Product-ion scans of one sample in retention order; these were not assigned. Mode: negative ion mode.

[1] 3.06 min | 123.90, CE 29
        mass     Relative
=========================
       61.69          999
       79.60          836
      124.00          430
      104.92           91
      103.97           45
       59.83           24
       90.69           17
       92.82           14
      105.78           10

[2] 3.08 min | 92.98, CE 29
        mass     Relative
=========================
       92.73          999
       91.81          133

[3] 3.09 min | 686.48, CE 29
        mass     Relative
=========================
      654.26          999
      655.29          293
      610.30           44
      609.43           32
      611.43           16

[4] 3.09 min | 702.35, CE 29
        mass     Relative
=========================
      626.45          999
      670.38          809
      684.30          336
      487.28          326
      519.35          295
      627.41          183
      671.42          173
      685.34           82
      488.33           42
      658.28           38
      640.27           38
      520.40           36
      608.35           35
      582.37           30
      517.38           27
      652.34           21
      609.46           12
      659.41           10

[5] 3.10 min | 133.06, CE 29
        mass     Relative
=========================
      132.98          999
      114.85           26

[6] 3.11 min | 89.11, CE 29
        mass     Relative
=========================
       88.79          999
       70.90            2
       58.97            1

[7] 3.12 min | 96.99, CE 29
        mass     Relative
=========================
       96.63          999
       52.74           24
       54.98            1

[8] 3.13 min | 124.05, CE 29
        mass     Relative
=========================
       61.80          999
       79.55          815
      123.98          324
      104.92          165
      104.00           43
       59.79           35
       90.91           20
       96.83           16
      105.81           11

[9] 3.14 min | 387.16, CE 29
        mass     Relative
=========================
      160.78          999
      178.79          504
      206.93          479
      225.04          456
      142.95          130
      158.75           69
      118.84           52
      112.81           50
      189.05           41
      369.16           38
      130.84           23
      328.82           22
      124.79           17
      123.00           16
      368.45           14
      179.90           13
      163.00           12
      308.83           11

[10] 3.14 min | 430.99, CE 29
        mass     Relative
=========================
      387.04          999
      385.18          290
      415.24           60
      377.28           45
      386.28           44
      330.27           43
      327.16           43
      430.95           42
      207.32           38
      248.08           35
      413.20           33
      223.87           29
      409.46           28
      412.19           27
      148.96           26
      305.00           25
      240.95           23
      369.13           21

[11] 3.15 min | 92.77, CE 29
        mass     Relative
=========================
       92.81          999
       72.95            5

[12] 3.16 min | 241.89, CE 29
        mass     Relative
=========================
      224.76          999
      225.88           33

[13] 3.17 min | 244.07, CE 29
        mass     Relative
=========================
      226.84          999
      225.81           74
      227.88           51

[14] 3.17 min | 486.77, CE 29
        mass     Relative
=========================
      241.86          999
      243.92          830
      242.92          112
      224.96           49
      227.08           42

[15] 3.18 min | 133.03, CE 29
        mass     Relative
=========================
      132.92          999
      114.83           24

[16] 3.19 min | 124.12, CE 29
        mass     Relative
=========================
       61.75          999
       79.84          421
      123.93          357
       79.11          213
      104.89           88
       59.70           44
       92.65           27
       91.73           22
      104.04           21
      105.98           18
       96.88           11

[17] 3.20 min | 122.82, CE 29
        mass     Relative
=========================
      122.82          999
       77.69           49
       59.81           35
      103.69           24
      104.58           23
       90.94           23
       58.65           20
       92.88           19
       90.29           14
       79.96            9
       94.03            6
       95.86            5

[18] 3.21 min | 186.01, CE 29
        mass     Relative
=========================
      167.02          999
      167.93          520
      147.85          455
      146.98          420
      123.91          392
      166.03          341
       91.79          260
      125.00          249
       92.83          206
      140.98          178
       90.86          175
      116.86          162
      122.96          161
      115.85          160
      145.76          146
      121.95          142
      165.34          120
      154.84          101

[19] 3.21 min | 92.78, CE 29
        mass     Relative
=========================
       92.80          999
       72.93            1

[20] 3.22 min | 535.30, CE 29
        mass     Relative
=========================
      503.27          999
      504.35          166
      517.15           84
      435.24           23
      373.22           11

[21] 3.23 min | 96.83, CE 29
        mass     Relative
=========================
       96.69          999
       52.70           35

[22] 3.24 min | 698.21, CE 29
        mass     Relative
=========================
      666.35          999
      667.36          192

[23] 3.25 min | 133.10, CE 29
        mass     Relative
=========================
      132.94          999
      114.82           23

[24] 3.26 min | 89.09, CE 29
        mass     Relative
=========================
       88.74          999
       75.90            1

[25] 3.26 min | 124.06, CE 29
        mass     Relative
=========================
       61.79          999
       79.88          579
      123.94          380
       79.22          286
      104.92           89
       59.73           86
       91.66           35
       91.00           30
       96.38           16
       92.66           14

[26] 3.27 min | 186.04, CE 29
        mass     Relative
=========================
      166.95          999
      168.08          552
      123.90          499
      146.91          450
      147.97          389
      166.11          359
       91.88          306
      124.91          234
       90.72          221
      140.98          190
       92.80          182
      149.03          160
      146.05          156
      115.85          148
      122.95          130
      121.83          129
      154.82          112
      116.88          110

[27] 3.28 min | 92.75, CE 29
        mass     Relative
=========================
       92.76          999
       91.68          133

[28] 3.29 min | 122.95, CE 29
        mass     Relative
=========================
      122.92          999
       59.82           43
      104.83           33
       77.77           29
       94.87           21
       90.62           20
      103.75           18

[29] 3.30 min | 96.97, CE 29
        mass     Relative
=========================
       96.73          999
       52.81           28

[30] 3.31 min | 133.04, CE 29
        mass     Relative
=========================
      132.90          999
      114.95           30

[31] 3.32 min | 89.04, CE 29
        mass     Relative
=========================
       88.78          999
       74.89            4

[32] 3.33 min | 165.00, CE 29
        mass     Relative
=========================
      146.95          999
      136.92          823
      148.96          644
      164.82          436
      120.85          395
      135.86          334
      100.90          269
      132.91          249
       92.77          189
       86.75          181
      101.87          151
       73.79          142
       74.80          140
      133.94          129
      147.81          116
       60.87          109
      121.92          106
      149.96          105

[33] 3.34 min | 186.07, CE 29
        mass     Relative
=========================
      166.98          999
      168.00          527
      147.06          468
      123.97          417
      140.90          390
      147.94          375
      166.00          331
       91.78          287
      125.01          248
      122.92          207
      115.84          201
       92.78          201
      145.95          171
       90.77          151
      149.01          150
      121.88          142
      116.94          106
      154.98          106

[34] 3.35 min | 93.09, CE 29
        mass     Relative
=========================
       92.73          999
       74.91            2

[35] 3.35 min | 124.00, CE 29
        mass     Relative
=========================
       61.76          999
       79.57          825
      123.85          481
      104.79          185
       59.77           86
       90.68           50
      103.81           30
       96.57           26
       91.81           20
      108.00           17
      105.88           11

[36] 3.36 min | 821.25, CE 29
        mass     Relative
=========================
      698.33          999
      666.39           41
      789.39           38
      803.54           15

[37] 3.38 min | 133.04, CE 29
        mass     Relative
=========================
      132.96          999
      114.81           30

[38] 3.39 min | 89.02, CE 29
        mass     Relative
=========================
       88.76          999
       87.72          192

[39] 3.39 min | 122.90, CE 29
        mass     Relative
=========================
      122.74          999
      104.86           60
      103.85           43
       59.66           39
       58.80           22
       77.82           19
       92.92           16
       65.94            6
      102.05            3

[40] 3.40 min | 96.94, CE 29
        mass     Relative
=========================
       96.74          999
       52.75           37

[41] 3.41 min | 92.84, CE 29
        mass     Relative
=========================
       92.81          999
       89.99            2
       73.98            1

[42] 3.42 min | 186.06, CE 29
        mass     Relative
=========================
      166.95          999
      167.94          431
      165.93          424
      123.91          394
      147.96          341
      146.93          329
       92.75          299
      125.02          258
      140.98          227
       91.79          181
      115.89          173
       90.88          169
      122.92          169
      146.26          155
      116.93          113
      135.79          109
      148.94          102
       89.71           96

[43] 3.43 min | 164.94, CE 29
        mass     Relative
=========================
      146.89          999
      136.91          987
      164.97          623
      148.93          509
      132.90          472
      100.84          351
       92.91          306
      135.97          281
       73.76          230
       74.82          222
      120.96          212
      101.82          151
      148.07          142
       86.84          122
      149.96          116
      131.84          107
      117.97          104
      118.92          101

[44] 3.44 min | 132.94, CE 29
        mass     Relative
=========================
      132.90          999
      114.86           36
      100.92            6

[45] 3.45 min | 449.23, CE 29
        mass     Relative
=========================
      240.97          999
      256.89          708
      238.99          212
      241.99           66
      257.92           53
      259.06           34
      240.09           28
      210.92           23
      138.85           13
      166.89           13

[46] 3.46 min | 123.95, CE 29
        mass     Relative
=========================
       61.75          999
      123.89          610
       79.86          580
       79.25          236
      104.92           65
       92.03           36
       94.88           33
      103.93           32
       59.83           29
       90.63           22

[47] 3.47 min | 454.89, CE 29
        mass     Relative
=========================
      411.00          999
      340.17          624
      392.05          356
      428.93          252
      438.77          217
      299.05          197
      373.62          160
      419.20          138
      436.12          138
      437.47          124
      161.04          110
      169.17          109
      301.11           95
      321.04           95
      326.43           89
      245.11           88
      422.27           82
      446.72           81

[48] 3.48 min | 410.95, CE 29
        mass     Relative
=========================
      220.95          999
      160.96          664
      148.83          243
      188.98           95
      142.87           77
      146.87           44
      130.81           38
      203.10           36
      154.90           34
      388.89           31
      393.13           23
      365.96           11
      351.23           11

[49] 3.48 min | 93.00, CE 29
        mass     Relative
=========================
       92.80          999
       60.95            2

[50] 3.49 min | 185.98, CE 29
        mass     Relative
=========================
      166.87          999
      167.93          561
      148.01          424
      165.79          390
      123.88          374
      146.91          354
      124.88          245
      140.83          224
      122.86          213
      116.94          171
       91.96          170
       92.83          155
      115.85          153
       90.82          151
      121.77          141
      155.02          137
      148.98          126
      146.00          122

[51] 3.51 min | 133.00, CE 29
        mass     Relative
=========================
      132.81          999
      114.86           38
      100.90            5
       87.91            3
       88.95            3
      118.95            2
       86.98            1
       85.90            1
      101.89            1

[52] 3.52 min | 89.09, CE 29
        mass     Relative
=========================
       88.73          999
       87.98          236

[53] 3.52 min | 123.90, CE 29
        mass     Relative
=========================
       61.65          999
       79.58          827
      123.92          604
      104.91           78
       59.92           71
      104.19           53
       90.76           52
       91.96           33
       94.97           17
      105.94           15

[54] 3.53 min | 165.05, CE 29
        mass     Relative
=========================
      136.85          999
      147.02          851
      148.77          585
      165.03          437
      132.94          422
       92.90          261
      100.94          259
      135.96          241
      121.00          229
      101.97          215
       73.90          213
      147.93          161
      133.88          157
       99.92          150
       74.95          144
      149.97          130
      131.73          125
       86.79          123

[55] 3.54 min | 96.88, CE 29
        mass     Relative
=========================
       96.83          999
       52.60           29
       92.96            1

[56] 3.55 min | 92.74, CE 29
        mass     Relative
=========================
       92.72          999
       72.07            3
       90.05            1

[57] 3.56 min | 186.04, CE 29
        mass     Relative
=========================
      166.96          999
      146.91          570
      166.08          502
      167.99          484
      147.96          435
      123.91          395
       91.84          351
      124.93          302
       92.78          258
       90.87          249
      140.99          231
      122.98          214
      146.01          207
      115.96          155
      116.96          154
      121.84          143
      154.87          142
      186.04          119

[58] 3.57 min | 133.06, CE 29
        mass     Relative
=========================
      132.88          999
      114.77           44
      100.94            6

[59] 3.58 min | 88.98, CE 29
        mass     Relative
=========================
       88.82          999
       74.99            3
       70.98            1

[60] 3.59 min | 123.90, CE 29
        mass     Relative
=========================
       61.77          999
       79.69          750
      123.83          644
       79.08          145
      104.84          119
       59.70           52
      103.74           47
       91.78           26
      102.93           21
       92.92           18

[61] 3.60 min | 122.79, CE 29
        mass     Relative
=========================
      122.84          999
       77.92           43
      105.03           40
       59.88           36
      104.16           28
       58.78           17
       92.82           15
       94.97            7
      107.87            7

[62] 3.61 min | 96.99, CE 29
        mass     Relative
=========================
       96.74          999
       52.75           26
       51.06            1
       84.05            1

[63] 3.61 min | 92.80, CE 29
        mass     Relative
=========================
       92.88          999
       90.90            6

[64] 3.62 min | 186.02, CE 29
        mass     Relative
=========================
      166.90          999
      168.04          591
      165.84          477
      124.97          357
      147.95          347
      146.96          336
      123.92          330
       91.77          256
       92.82          197
      140.94          180
      146.07          160
       90.85          157
      148.86          129
      115.90          125
      122.84          122
       88.76          119
      121.89           99
      134.81           93

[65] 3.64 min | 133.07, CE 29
        mass     Relative
=========================
      132.87          999
      114.79           42
       88.87            6

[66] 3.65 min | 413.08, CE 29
        mass     Relative
=========================
      353.16          999
      371.17           25

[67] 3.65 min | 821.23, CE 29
        mass     Relative
=========================
      698.36          999
      789.35          221
      803.40           67
      517.32           58
      666.42           41
      686.33           16
      790.36           16

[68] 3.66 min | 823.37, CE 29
        mass     Relative
=========================
      698.33          999
      699.31          438
      789.43           77
      803.35           53
      790.46           42
      700.40           41
      804.34           33
      666.40           21
      667.43           16
      517.29           12

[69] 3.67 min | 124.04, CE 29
        mass     Relative
=========================
       61.82          999
       79.58          826
      123.73          712
      104.81          132
       59.70           58
       96.72           49
      103.69           36
       90.86           27
       91.91           14

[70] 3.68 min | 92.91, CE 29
        mass     Relative
=========================
       92.82          999
       72.88            3
       89.90            1

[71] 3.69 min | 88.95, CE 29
        mass     Relative
=========================
       88.82          999
       70.98            2

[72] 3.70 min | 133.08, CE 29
        mass     Relative
=========================
      132.93          999
      114.78           44

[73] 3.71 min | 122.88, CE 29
        mass     Relative
=========================
      122.79          999
       58.79           33
       77.77           27
      103.86           25
       90.70           25
       59.76           17
       91.62           15
      104.87           13

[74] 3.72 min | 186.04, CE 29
        mass     Relative
=========================
      166.78          999
      167.98          646
      147.91          501
      165.80          491
      123.76          470
      146.82          397
       91.86          396
      140.92          282
      124.97          249
       92.94          246
      121.79          241
      154.84          227
      139.92          167
      122.78          149
       90.86          139
      116.96          126
      135.89          122
      134.92          115

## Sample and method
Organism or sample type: Nicotiana tabacum
Run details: material: leaf; strain: White Burley; method: LC-MS negative ion mode, Thermo LTQ
Study: M-CMV infected Nicotiana tabacum
Repository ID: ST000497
